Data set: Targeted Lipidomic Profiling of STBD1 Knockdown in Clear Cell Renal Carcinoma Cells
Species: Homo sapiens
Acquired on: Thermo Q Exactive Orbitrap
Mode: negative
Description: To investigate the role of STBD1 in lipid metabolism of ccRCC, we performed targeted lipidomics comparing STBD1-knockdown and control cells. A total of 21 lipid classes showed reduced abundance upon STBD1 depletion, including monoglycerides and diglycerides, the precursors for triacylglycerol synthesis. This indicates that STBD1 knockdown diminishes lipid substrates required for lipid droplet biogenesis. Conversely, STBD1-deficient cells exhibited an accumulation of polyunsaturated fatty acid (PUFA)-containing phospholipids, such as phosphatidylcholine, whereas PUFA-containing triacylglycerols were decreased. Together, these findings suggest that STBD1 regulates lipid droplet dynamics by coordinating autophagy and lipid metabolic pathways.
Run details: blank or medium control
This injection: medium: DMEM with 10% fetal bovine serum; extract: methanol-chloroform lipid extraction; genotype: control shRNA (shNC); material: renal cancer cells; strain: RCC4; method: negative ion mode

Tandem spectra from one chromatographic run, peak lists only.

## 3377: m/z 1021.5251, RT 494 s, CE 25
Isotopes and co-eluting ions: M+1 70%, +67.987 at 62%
strong (>30%): 885.5521
medium (5-30%): 125.1445 152.9953 241.0124 283.2642 303.2335 419.2605 581.3099 747.0820

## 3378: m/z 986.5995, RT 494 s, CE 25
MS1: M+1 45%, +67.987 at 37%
strong (>30%): 112.9844
medium (5-30%): 180.9720 248.9601 580.9245
weak (<5%): 580.8478

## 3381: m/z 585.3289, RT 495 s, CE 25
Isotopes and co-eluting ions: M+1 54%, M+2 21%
strong (>30%): 159.0838

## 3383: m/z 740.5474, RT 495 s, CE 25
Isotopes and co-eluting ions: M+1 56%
strong (>30%): 241.2173 288.2928 740.5471
medium (5-30%): 152.9949 227.2017 255.2328 690.5037
weak (<5%): 377.2130 501.1323 733.6096

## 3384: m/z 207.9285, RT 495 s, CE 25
strong (>30%): 163.9863 164.1071

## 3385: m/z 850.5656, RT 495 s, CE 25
strong (>30%): 112.9844
medium (5-30%): 722.6162

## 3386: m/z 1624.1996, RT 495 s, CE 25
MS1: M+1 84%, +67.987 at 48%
strong (>30%): 97.4806 112.9841 241.0123 303.2321 885.5488 886.5486
medium (5-30%): 352.2278 519.6033 706.1868 1190.7974

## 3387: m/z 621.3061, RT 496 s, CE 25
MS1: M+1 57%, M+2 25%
strong (>30%): 97.4775 114.2994 122.3162 129.0605 138.2712 149.2731 159.0837 211.1852 390.4830 473.6100

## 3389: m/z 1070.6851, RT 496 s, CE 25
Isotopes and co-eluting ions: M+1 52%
strong (>30%): 89.0225 101.0225 161.0444 179.0555 221.0668 580.9243 1024.6869
medium (5-30%): 143.0343 580.8444 700.5729

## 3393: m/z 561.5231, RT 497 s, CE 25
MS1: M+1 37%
strong (>30%): 515.5170
medium (5-30%): 151.9257 230.2512 256.2660 266.2488

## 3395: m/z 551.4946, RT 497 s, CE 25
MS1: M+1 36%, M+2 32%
strong (>30%): 152.9195 256.0402 318.3083 372.7748 490.2121

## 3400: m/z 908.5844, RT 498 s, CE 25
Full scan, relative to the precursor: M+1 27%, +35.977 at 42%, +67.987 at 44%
strong (>30%): 102.9556
medium (5-30%): 121.8823 224.7731 722.6210

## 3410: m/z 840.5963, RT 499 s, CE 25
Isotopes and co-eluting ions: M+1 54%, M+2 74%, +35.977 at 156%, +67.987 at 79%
strong (>30%): 102.9554
medium (5-30%): 79.9364 110.8599 150.9760 160.8907 214.8477 704.4581 722.6165

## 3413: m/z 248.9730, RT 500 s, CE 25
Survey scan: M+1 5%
strong (>30%): 248.9731
weak (<5%): 112.9843

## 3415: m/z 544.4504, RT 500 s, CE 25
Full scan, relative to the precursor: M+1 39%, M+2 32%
strong (>30%): 174.9477 419.0190 480.5799 540.9573

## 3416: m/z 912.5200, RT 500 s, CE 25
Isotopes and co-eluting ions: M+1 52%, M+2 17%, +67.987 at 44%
strong (>30%): 112.9844
medium (5-30%): 174.9553 180.9730 241.0114
weak (<5%): 283.2650

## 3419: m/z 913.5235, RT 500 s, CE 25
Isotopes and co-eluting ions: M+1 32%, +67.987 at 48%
strong (>30%): 112.9844
medium (5-30%): 113.9874 174.9557 180.9725
weak (<5%): 241.0100

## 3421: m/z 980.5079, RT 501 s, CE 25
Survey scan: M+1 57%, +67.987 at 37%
strong (>30%): 112.9844
medium (5-30%): 174.9555 180.9726 248.9602

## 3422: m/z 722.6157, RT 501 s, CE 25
strong (>30%): 168.0423 722.6166
medium (5-30%): 78.9567 227.2019 255.2327 256.2371 580.8030 580.8932
weak (<5%): 117.8406 262.7504

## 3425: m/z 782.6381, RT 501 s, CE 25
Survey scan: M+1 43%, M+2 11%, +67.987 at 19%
strong (>30%): 722.6166
medium (5-30%): 78.9576 168.0424

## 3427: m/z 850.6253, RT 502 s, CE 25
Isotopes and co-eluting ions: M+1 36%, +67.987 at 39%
strong (>30%): 112.9844
medium (5-30%): 255.2327 722.6152 782.4971
weak (<5%): 327.2290

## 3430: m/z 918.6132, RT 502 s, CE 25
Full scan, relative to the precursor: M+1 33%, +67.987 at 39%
strong (>30%): 112.9844
medium (5-30%): 110.9743 722.6140 782.4970

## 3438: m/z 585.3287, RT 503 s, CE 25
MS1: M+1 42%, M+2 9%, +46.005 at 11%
strong (>30%): 159.0836
medium (5-30%): 316.9152 412.4687 555.6908 563.3337

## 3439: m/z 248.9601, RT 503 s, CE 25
strong (>30%): 112.9843

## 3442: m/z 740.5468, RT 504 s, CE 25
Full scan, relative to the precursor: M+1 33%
strong (>30%): 241.2177 288.2926 740.5481
medium (5-30%): 227.2015 255.2332 313.3106 401.2061 495.1685

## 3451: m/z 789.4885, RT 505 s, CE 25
strong (>30%): 281.2494 282.2516 301.2180 302.2207 327.2339 328.2361 721.5010
medium (5-30%): 257.2278 284.2468 436.2834

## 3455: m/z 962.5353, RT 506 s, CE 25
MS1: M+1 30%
strong (>30%): 112.9845
medium (5-30%): 141.8189 260.0111 580.6139 611.5923 871.0762

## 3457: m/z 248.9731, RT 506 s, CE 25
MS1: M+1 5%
strong (>30%): 248.9731
weak (<5%): 112.9842

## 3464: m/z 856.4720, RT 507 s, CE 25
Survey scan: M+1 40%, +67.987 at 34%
strong (>30%): 281.2485 301.2173 327.2326 720.4988
medium (5-30%): 257.2277 283.2431 418.2693 436.2852 478.2964 788.5275

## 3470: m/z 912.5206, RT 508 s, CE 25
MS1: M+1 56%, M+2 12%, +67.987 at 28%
strong (>30%): 112.9843
medium (5-30%): 180.9727

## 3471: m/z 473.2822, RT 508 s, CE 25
strong (>30%): 473.2819
weak (<5%): 90.9308 211.8598 218.9126 220.9444 432.3633

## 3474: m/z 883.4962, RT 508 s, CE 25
strong (>30%): 112.9842 255.2329 281.2484 747.5192
medium (5-30%): 94.8730 103.0774 117.8589 225.8659 608.8574

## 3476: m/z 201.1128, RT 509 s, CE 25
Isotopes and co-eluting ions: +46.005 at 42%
strong (>30%): 139.1118 201.1127
medium (5-30%): 75.0069 97.0277 143.1064 156.8946 157.0861 158.8921 183.0657 183.1020

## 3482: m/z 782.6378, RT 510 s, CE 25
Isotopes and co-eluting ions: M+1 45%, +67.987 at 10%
strong (>30%): 722.6167
medium (5-30%): 80.9147 83.0237 168.0423

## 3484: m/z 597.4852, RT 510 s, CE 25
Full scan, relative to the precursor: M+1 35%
strong (>30%): 97.4782
medium (5-30%): 89.8667 108.8107 113.3908 165.2379 266.3664 352.4819

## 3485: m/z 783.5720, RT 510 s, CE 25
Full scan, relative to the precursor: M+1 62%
strong (>30%): 723.6211
medium (5-30%): 83.0229 84.0077 89.0224 101.0226 113.0231 168.0426 274.2769 536.5040 698.5592

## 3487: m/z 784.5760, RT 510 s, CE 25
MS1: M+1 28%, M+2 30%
strong (>30%): 84.0070 537.5104 699.5651 724.6227
medium (5-30%): 85.0026 101.0227 119.0333 168.0426 496.7967 536.5010

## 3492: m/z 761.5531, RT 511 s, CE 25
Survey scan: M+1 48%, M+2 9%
strong (>30%): 78.9572 152.9951 255.2336 283.2652 284.2679 674.4842
medium (5-30%): 253.2169 392.2274 438.2688 701.5573

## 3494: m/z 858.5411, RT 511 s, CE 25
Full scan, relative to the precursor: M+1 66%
strong (>30%): 100.9323 115.9195 158.9746

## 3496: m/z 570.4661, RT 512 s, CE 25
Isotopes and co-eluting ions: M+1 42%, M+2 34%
strong (>30%): 320.0706 374.1089 483.7589 518.4738 530.8022

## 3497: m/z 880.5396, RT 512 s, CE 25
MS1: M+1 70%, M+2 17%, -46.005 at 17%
strong (>30%): 112.9844
medium (5-30%): 174.9561 180.9725 281.2488 282.2535 330.2538
weak (<5%): 181.0534 820.5766

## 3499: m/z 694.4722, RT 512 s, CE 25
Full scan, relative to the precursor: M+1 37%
strong (>30%): 115.9195 158.9746
medium (5-30%): 85.0886 100.9316 320.1246 580.6353

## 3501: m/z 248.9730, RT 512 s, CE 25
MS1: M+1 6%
strong (>30%): 248.9731
weak (<5%): 112.9845

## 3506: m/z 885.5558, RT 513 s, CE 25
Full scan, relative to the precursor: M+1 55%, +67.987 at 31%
strong (>30%): 112.9844
medium (5-30%): 180.9723 689.5599 885.5491

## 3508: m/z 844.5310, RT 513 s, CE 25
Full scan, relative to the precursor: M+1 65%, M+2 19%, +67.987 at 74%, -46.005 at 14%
strong (>30%): 112.9844

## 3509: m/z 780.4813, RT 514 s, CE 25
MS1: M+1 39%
strong (>30%): 80.9154
medium (5-30%): 78.9170 114.8477 230.0215 255.2327 720.5623

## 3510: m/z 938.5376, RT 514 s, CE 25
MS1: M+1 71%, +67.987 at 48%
strong (>30%): 112.9844
medium (5-30%): 180.9718 580.8145

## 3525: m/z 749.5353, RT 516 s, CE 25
strong (>30%): 689.5602
medium (5-30%): 168.0423
weak (<5%): 78.9576 255.2329

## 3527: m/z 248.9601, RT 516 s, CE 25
strong (>30%): 112.9843

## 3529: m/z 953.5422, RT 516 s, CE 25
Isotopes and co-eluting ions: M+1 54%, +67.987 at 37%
strong (>30%): 112.9844
medium (5-30%): 180.9715 183.8588 248.9614 297.1843 494.1210 653.5087
weak (<5%): 89.0500

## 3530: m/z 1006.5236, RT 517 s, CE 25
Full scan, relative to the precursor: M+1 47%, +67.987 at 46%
strong (>30%): 112.9844
medium (5-30%): 180.9730
weak (<5%): 158.0557 715.8166 921.7052

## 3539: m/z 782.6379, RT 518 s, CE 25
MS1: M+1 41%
strong (>30%): 722.6167
medium (5-30%): 168.0427 253.2175
weak (<5%): 78.9568 281.2502

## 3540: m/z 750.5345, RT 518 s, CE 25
strong (>30%): 690.5654
medium (5-30%): 168.0424 227.2011 255.2326 689.5596

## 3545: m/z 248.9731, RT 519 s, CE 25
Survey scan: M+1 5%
strong (>30%): 248.9731
weak (<5%): 112.9844

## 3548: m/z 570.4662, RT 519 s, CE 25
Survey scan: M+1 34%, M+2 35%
strong (>30%): 97.4803
medium (5-30%): 75.8825 76.4024 84.6154 132.7881 350.2579

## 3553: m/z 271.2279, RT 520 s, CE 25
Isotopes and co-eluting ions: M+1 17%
strong (>30%): 271.2274
medium (5-30%): 87.9159 225.0021

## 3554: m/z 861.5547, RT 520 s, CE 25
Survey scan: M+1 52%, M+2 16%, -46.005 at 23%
strong (>30%): 102.9549 241.0119 279.2324 580.7956 861.5527
medium (5-30%): 281.2450 283.2650 580.7112 581.3008 796.0878

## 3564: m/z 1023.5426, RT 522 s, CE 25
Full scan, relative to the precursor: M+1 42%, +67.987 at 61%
strong (>30%): 887.5663
medium (5-30%): 102.9551 241.0119 258.8342 283.2635 305.2491 419.2544 581.3036 583.5955 615.3281

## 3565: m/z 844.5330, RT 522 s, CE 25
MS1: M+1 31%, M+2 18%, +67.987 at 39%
strong (>30%): 112.9844
medium (5-30%): 95.9994 113.9705 281.2469 283.2662 284.2676 445.8403 580.7263 580.8129 776.5524

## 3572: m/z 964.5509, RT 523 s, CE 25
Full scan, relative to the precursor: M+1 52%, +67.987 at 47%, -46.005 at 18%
strong (>30%): 112.9844

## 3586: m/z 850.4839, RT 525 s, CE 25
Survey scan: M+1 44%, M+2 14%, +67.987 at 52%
strong (>30%): 253.2176 281.2483 714.5046
medium (5-30%): 97.0626 112.9842 293.1893 345.1613 782.4975

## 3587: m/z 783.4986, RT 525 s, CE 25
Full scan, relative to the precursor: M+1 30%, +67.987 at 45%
strong (>30%): 253.2174 254.2204 281.2489 282.2516 715.5090 723.6213
medium (5-30%): 112.1327 580.6991 580.7877

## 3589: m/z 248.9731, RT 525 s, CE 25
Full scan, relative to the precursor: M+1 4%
strong (>30%): 248.9731
weak (<5%): 112.9843

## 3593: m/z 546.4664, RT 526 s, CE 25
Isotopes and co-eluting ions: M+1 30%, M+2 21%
strong (>30%): 79.9629 88.8901 279.8139 299.2403 307.3400 324.7156 369.8428 467.1017

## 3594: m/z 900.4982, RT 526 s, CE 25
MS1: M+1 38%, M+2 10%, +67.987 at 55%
strong (>30%): 303.2335 764.5226
medium (5-30%): 112.9847 140.0104 259.2427 281.2483 294.3535 832.5042
weak (<5%): 198.0473 348.8897

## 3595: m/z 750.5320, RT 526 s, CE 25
strong (>30%): 255.2332 690.5703
medium (5-30%): 78.9572 168.0425 227.2012 256.2366 283.2642 284.2684 689.5590 750.5327

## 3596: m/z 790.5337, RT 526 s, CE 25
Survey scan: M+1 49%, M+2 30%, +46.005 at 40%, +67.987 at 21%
strong (>30%): 281.2487 329.2490
medium (5-30%): 227.2012 241.2184 253.2182 269.2488 285.2590 478.2950 730.5436 790.5375

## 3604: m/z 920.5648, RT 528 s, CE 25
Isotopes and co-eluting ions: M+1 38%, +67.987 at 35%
strong (>30%): 112.9843
medium (5-30%): 115.0260 143.1043 143.8445 415.8265

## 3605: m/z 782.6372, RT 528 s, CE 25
strong (>30%): 253.2175 281.2490 714.5095 722.6165
medium (5-30%): 83.9055 168.0425 252.9138 600.0148

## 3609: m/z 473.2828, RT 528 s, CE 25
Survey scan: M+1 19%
strong (>30%): 473.2819
medium (5-30%): 80.0883 100.8551 106.3841

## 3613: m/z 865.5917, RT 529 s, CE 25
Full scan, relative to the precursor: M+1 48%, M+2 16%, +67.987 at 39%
strong (>30%): 112.9844

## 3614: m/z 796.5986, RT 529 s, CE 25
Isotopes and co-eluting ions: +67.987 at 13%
strong (>30%): 241.2172 287.2864 736.5761
weak (<5%): 466.2940

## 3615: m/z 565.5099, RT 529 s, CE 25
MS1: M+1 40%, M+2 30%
strong (>30%): 97.4770
medium (5-30%): 83.7285 88.0509 110.2273 140.8918 337.6043 503.4358

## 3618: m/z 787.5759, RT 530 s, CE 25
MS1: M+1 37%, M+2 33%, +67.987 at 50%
strong (>30%): 241.2171 288.2928 737.5833
medium (5-30%): 466.2941
weak (<5%): 700.4968

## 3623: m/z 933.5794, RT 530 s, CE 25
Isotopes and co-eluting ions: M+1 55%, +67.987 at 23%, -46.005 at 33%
strong (>30%): 112.9844
medium (5-30%): 180.9726

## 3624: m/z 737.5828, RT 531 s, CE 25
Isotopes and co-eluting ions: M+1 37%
strong (>30%): 241.2171 288.2926
medium (5-30%): 737.5839

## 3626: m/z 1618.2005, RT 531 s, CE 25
strong (>30%): 112.9843
medium (5-30%): 97.4787 288.2918

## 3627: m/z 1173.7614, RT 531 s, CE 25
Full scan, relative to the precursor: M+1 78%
strong (>30%): 1173.7598
medium (5-30%): 257.1544
weak (<5%): 192.8470 218.0065 413.9455 436.7786

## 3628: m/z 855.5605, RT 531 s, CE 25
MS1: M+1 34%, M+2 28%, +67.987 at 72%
strong (>30%): 102.9555
medium (5-30%): 282.2522 557.1367
weak (<5%): 281.2494 308.2693 379.4382 513.5844 580.4421 795.5638

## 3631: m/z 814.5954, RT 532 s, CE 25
strong (>30%): 283.2423 327.2331 746.5138
medium (5-30%): 152.9950 229.1957 418.2713 436.2832 580.7623 580.8400
weak (<5%): 210.7708

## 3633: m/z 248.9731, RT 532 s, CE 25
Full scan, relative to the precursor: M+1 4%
strong (>30%): 248.9731
weak (<5%): 248.9194 249.0265

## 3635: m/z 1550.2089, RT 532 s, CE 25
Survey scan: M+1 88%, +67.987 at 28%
strong (>30%): 241.2168 288.2927 737.5826
medium (5-30%): 466.2946
weak (<5%): 81.9554 287.2871

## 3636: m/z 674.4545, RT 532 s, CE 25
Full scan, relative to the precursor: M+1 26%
strong (>30%): 103.9189 383.1757 628.4527 674.4559
medium (5-30%): 87.9233 159.9332 185.9490 343.1809 534.4204 582.4438

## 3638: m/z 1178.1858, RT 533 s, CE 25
strong (>30%): 83.0119 205.1589 206.1624 521.2780 522.2797 739.4429 741.4503 958.6127 959.6108
medium (5-30%): 523.2852

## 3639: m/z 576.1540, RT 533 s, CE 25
strong (>30%): 530.5367
medium (5-30%): 244.2671 266.2496 267.2528 500.5263 529.5330
weak (<5%): 241.2174 245.2706

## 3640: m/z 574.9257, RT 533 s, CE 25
strong (>30%): 528.5273 529.5332
medium (5-30%): 223.2056 240.2333 241.2169 266.2492 270.2814 499.5238
weak (<5%): 244.2658 498.5171

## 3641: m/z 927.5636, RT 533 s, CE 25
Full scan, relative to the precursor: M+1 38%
strong (>30%): 146.9603 174.9552
medium (5-30%): 112.9844
weak (<5%): 233.2151 270.9459 568.0696

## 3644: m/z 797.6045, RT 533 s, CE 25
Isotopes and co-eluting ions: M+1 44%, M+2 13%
strong (>30%): 241.2171 288.2926 737.5830
medium (5-30%): 466.2941

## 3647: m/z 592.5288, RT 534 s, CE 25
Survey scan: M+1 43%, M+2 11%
strong (>30%): 95.0210 97.4751 97.4819 184.0543 190.6504 195.4559 250.1000
medium (5-30%): 86.7256

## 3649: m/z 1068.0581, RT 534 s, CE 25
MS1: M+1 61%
strong (>30%): 1068.0594
medium (5-30%): 555.5317
weak (<5%): 111.9578 194.9420 336.8712 421.4545 493.5128 537.5232 867.8981 1050.0519

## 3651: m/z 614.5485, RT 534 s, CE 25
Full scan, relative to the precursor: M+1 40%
strong (>30%): 84.0078 97.4786
medium (5-30%): 120.1303 312.7731

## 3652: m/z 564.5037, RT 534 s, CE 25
strong (>30%): 96.9852 133.1592 151.9693 403.1258

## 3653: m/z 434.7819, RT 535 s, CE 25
strong (>30%): 119.6420 170.4238 261.7294 280.8309

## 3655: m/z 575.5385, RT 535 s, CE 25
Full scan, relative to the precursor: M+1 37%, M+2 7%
strong (>30%): 529.5331
medium (5-30%): 223.2056 244.2671 266.2484 270.2814 497.5034 499.5243

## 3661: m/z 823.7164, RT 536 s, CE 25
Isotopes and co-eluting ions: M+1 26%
strong (>30%): 221.1547 236.1051 293.1764
medium (5-30%): 122.9848 293.2061

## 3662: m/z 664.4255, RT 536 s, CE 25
strong (>30%): 103.9185 149.9045 373.1462 377.1432 572.4146 664.4253
medium (5-30%): 175.9200 330.8138 448.8198 618.4175

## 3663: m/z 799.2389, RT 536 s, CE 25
strong (>30%): 241.2171 288.2926 289.2960 290.2991 739.5898
medium (5-30%): 242.2206 243.2236 467.2964 738.5857
weak (<5%): 168.0427

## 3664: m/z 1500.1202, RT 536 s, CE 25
strong (>30%): 97.4775 241.2179 283.2434 288.2914 327.2335 700.5732 737.5853 746.5140 747.5151
medium (5-30%): 436.2792

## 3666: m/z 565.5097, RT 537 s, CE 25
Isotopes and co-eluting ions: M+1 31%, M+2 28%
strong (>30%): 104.9972 119.0834 186.8370 246.9792 339.6572 343.0058

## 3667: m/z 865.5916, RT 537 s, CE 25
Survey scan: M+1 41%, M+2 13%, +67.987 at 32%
strong (>30%): 112.9844

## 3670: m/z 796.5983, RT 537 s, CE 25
strong (>30%): 241.2171 287.2863 736.5771
medium (5-30%): 466.2960

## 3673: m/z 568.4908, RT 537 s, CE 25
strong (>30%): 522.4906
medium (5-30%): 147.9938 184.1558 248.7171 280.2643 331.0040 429.4263

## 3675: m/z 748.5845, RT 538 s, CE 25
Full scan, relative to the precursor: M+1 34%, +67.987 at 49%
strong (>30%): 89.0229 101.0229 327.2325 328.2369 540.5269 702.5799
medium (5-30%): 119.0336 329.2400 538.5201 688.5505

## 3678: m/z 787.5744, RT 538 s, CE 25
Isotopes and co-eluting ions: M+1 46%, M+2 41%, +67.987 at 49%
strong (>30%): 241.2173 288.2927 737.5829
medium (5-30%): 466.2930
weak (<5%): 700.5013

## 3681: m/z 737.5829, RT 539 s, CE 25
strong (>30%): 241.2172 288.2927
medium (5-30%): 227.2014 228.2049 677.5297 737.5821

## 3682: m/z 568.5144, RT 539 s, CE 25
strong (>30%): 96.9103 113.0442 286.3423 522.4887

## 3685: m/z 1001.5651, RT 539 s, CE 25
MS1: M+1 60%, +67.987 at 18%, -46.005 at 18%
strong (>30%): 112.9844
medium (5-30%): 180.9719 248.9604

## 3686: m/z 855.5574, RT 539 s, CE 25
strong (>30%): 102.9555 281.2490 305.2490 306.2522 795.5751
medium (5-30%): 282.2541 288.2919 580.5421 580.6207
weak (<5%): 507.3250

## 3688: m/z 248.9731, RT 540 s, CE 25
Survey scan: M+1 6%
strong (>30%): 248.9731
weak (<5%): 112.9844

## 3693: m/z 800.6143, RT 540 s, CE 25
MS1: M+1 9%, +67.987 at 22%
strong (>30%): 241.2173 242.2208 288.2927 289.2965 290.2995 740.5922
medium (5-30%): 243.2235 291.3032 713.4995 739.5946

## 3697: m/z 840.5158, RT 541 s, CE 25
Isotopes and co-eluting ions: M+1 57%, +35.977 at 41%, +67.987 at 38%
strong (>30%): 283.2427 303.2325 327.2339 772.5256
medium (5-30%): 269.2469 440.8954 462.2998 580.7556 580.8376 780.5555

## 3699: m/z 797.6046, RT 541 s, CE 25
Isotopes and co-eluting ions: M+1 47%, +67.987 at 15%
strong (>30%): 241.2171 288.2926 737.5828
weak (<5%): 466.2925

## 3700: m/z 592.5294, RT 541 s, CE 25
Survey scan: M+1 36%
strong (>30%): 95.9216 135.8477 237.0209 457.3101

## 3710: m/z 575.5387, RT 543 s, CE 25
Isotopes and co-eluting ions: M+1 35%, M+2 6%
strong (>30%): 97.4779 529.5327
medium (5-30%): 88.1477 120.4981 124.4770 224.3329 265.5044 344.7787 442.8709 443.6156

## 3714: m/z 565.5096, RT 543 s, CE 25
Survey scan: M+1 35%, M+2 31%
strong (>30%): 96.7517 97.4757 100.6240 185.7828 236.1768 374.6136

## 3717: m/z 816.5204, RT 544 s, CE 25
strong (>30%): 267.2330 281.2487 756.5547
medium (5-30%): 253.2182 283.2430 327.2332 438.2993 748.5283

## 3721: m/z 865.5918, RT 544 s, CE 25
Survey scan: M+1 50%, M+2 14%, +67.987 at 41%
strong (>30%): 112.9844

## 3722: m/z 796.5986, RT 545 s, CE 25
strong (>30%): 241.2171 287.2863 736.5771
weak (<5%): 466.2944
